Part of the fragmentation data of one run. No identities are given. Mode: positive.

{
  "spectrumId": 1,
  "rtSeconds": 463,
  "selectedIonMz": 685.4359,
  "mz_values": [647.368, 685.436],
  "intensity_values": [14, 999]
}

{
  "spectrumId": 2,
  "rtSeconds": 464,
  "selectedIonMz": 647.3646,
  "mz_values": [123.041, 175.036, 176.064, 184.887, 196.996, 197.079, 236.993, 271.088, 309.128, 327.153, 337.111, 559.516, 578.513, 608.423, 609.424, 645.361, 645.504, 647.363],
  "intensity_values": [56, 47, 67, 54, 99, 50, 57, 50, 51, 48, 73, 82, 50, 185, 111, 65, 62, 999]
}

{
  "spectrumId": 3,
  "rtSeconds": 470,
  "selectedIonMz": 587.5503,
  "mz_values": [107.964, 123.045, 162.048, 173.054, 176.066, 181.080, 184.889, 196.997, 211.094, 276.913, 474.316, 475.324, 498.289, 530.376, 563.919, 580.920, 585.443, 587.550],
  "intensity_values": [48, 38, 42, 31, 37, 35, 42, 36, 33, 31, 79, 48, 33, 32, 43, 32, 65, 999]
}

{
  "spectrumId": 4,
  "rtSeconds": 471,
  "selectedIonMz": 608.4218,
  "mz_values": [104.992, 107.967, 132.992, 176.069, 196.996, 197.077, 237.109, 251.089, 269.127, 279.118, 283.152, 295.122, 311.152, 318.922, 520.257, 565.914, 605.428, 608.421],
  "intensity_values": [10, 11, 10, 17, 11, 23, 12, 11, 13, 12, 12, 13, 12, 13, 13, 10, 18, 999]
}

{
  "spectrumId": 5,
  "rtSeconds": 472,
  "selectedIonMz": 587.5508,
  "mz_values": [107.967, 137.058, 162.051, 175.033, 176.066, 184.891, 197.081, 251.128, 295.126, 327.189, 519.265, 529.426, 547.900, 579.934, 585.457, 587.551],
  "intensity_values": [41, 40, 36, 33, 29, 51, 91, 61, 33, 31, 42, 32, 27, 45, 64, 999]
}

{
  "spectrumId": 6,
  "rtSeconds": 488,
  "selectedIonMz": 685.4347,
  "mz_values": [685.435],
  "intensity_values": [999]
}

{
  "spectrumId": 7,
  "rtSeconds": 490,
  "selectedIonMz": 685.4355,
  "mz_values": [685.435],
  "intensity_values": [999]
}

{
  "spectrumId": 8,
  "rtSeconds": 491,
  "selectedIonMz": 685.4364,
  "mz_values": [685.436],
  "intensity_values": [999]
}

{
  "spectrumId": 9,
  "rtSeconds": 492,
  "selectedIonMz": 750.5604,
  "mz_values": [84.082, 86.097, 87.101, 88.114, 107.966, 176.068, 197.078, 495.266, 551.333, 552.339, 607.400, 608.390, 663.457, 664.461, 685.437, 686.433, 687.444],
  "intensity_values": [88, 372, 68, 999, 38, 52, 39, 37, 136, 88, 127, 57, 168, 76, 313, 123, 36]
}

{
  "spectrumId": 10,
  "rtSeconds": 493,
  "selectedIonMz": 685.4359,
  "mz_values": [685.436],
  "intensity_values": [999]
}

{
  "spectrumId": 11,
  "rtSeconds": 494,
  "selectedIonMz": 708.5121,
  "mz_values": [179.068, 237.111, 421.331, 439.204, 483.020, 495.267, 496.266, 551.328, 552.326, 553.334, 607.392, 608.394, 609.398, 663.451, 664.456, 665.469],
  "intensity_values": [53, 80, 56, 205, 51, 715, 440, 999, 175, 163, 743, 410, 51, 718, 465, 88]
}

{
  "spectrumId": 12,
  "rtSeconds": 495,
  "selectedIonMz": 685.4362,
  "mz_values": [685.436],
  "intensity_values": [999]
}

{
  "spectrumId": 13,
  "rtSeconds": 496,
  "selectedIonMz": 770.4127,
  "mz_values": [685.436, 686.440, 687.440, 688.450],
  "intensity_values": [999, 508, 117, 25]
}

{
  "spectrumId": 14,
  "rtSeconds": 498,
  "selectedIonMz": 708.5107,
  "mz_values": [123.040, 285.137, 311.151, 439.203, 495.268, 496.272, 551.325, 552.329, 553.324, 607.392, 608.394, 609.394, 663.454, 664.458, 665.452, 687.471, 688.475, 705.366],
  "intensity_values": [45, 39, 51, 229, 560, 181, 825, 400, 99, 999, 468, 125, 662, 289, 65, 46, 59, 40]
}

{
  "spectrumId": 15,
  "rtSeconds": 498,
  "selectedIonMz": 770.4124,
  "mz_values": [685.434, 686.440, 687.442],
  "intensity_values": [999, 470, 123]
}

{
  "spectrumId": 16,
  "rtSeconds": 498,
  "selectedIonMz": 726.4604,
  "mz_values": [685.435, 686.439, 687.442],
  "intensity_values": [999, 487, 119]
}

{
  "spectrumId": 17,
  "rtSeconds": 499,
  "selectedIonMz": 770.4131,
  "mz_values": [685.434, 686.438, 687.441, 688.448],
  "intensity_values": [999, 471, 112, 22]
}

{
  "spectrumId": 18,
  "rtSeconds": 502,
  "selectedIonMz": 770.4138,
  "mz_values": [685.436, 686.439, 687.444],
  "intensity_values": [999, 479, 121]
}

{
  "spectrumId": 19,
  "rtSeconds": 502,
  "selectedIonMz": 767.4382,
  "mz_values": [102.129, 103.131, 685.435, 686.439, 687.446],
  "intensity_values": [268, 24, 999, 381, 75]
}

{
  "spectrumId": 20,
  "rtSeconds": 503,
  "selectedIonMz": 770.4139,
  "mz_values": [685.437, 686.441, 687.446, 688.444],
  "intensity_values": [999, 473, 110, 25]
}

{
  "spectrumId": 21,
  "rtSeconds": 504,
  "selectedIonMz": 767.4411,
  "mz_values": [102.128, 685.436, 686.442, 687.443],
  "intensity_values": [281, 999, 353, 55]
}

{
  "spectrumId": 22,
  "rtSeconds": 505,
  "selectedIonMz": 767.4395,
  "mz_values": [102.129, 685.437, 686.438, 687.443],
  "intensity_values": [258, 999, 391, 103]
}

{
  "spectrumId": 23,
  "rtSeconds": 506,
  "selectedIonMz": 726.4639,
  "mz_values": [685.436, 686.439, 687.443],
  "intensity_values": [999, 475, 116]
}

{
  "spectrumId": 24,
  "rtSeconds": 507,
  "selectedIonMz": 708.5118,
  "mz_values": [107.966, 176.063, 196.994, 265.104, 353.169, 439.203, 495.265, 496.272, 551.329, 552.336, 607.390, 608.394, 609.395, 663.451, 664.461, 665.454],
  "intensity_values": [67, 57, 78, 52, 52, 135, 739, 129, 763, 298, 999, 413, 101, 611, 316, 60]
}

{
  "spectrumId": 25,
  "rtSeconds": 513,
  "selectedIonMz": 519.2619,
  "mz_values": [107.968, 123.116, 176.065, 177.061, 181.082, 237.114, 261.069, 335.213, 517.380, 519.261],
  "intensity_values": [60, 38, 71, 28, 42, 28, 28, 34, 51, 999]
}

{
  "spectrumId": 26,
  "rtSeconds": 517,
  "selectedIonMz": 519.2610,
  "mz_values": [107.965, 121.069, 162.053, 176.067, 193.089, 196.994, 211.092, 237.106, 255.125, 267.123, 309.164, 437.201, 517.297, 517.367, 517.420, 517.470, 519.261],
  "intensity_values": [41, 33, 43, 83, 44, 31, 35, 47, 30, 34, 39, 30, 51, 95, 33, 38, 999]
}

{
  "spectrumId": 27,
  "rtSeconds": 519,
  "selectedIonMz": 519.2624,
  "mz_values": [107.966, 121.101, 123.037, 123.121, 137.059, 176.067, 181.025, 183.064, 197.081, 237.113, 277.173, 517.327, 517.375, 519.262],
  "intensity_values": [32, 31, 29, 29, 48, 172, 28, 33, 34, 35, 31, 39, 84, 999]
}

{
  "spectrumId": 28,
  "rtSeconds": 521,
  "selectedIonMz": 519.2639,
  "mz_values": [123.045, 176.066, 181.082, 197.079, 261.090, 457.418, 517.311, 517.374, 519.264],
  "intensity_values": [41, 40, 37, 53, 33, 33, 35, 71, 999]
}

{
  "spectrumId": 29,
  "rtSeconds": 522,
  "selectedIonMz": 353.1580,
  "mz_values": [123.040, 177.068, 223.099, 293.138, 351.180, 351.209, 353.158],
  "intensity_values": [127, 55, 55, 76, 81, 86, 999]
}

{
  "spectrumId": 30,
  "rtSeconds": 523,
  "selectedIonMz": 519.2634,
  "mz_values": [165.055, 176.068, 177.071, 196.998, 235.125, 237.111, 286.849, 437.208, 517.365, 517.471, 519.260],
  "intensity_values": [42, 73, 39, 35, 38, 32, 34, 49, 104, 77, 999]
}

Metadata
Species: Bacteroides thetaiotaomicron
MS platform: impact HD
Preparation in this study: Anaerobic culture in diluted BHI, 48 h; extraction with 50% methanol-water; UltiMate 3000 UPLC, Kinetex C18 column (50x2.1 mm, 1.7 um), Bruker Maxis Impact Q-TOF, ESI positive mode.
Sample: medium: diluted BHI; time: 48 h; extract: methanol-water (1:1); strain: VPI-5482; setting: anaerobic; treatment: reference chemical compound mix; material: bacterial culture
Title: Human Gut Bacteria Pilot Biotransformation 48h
Repository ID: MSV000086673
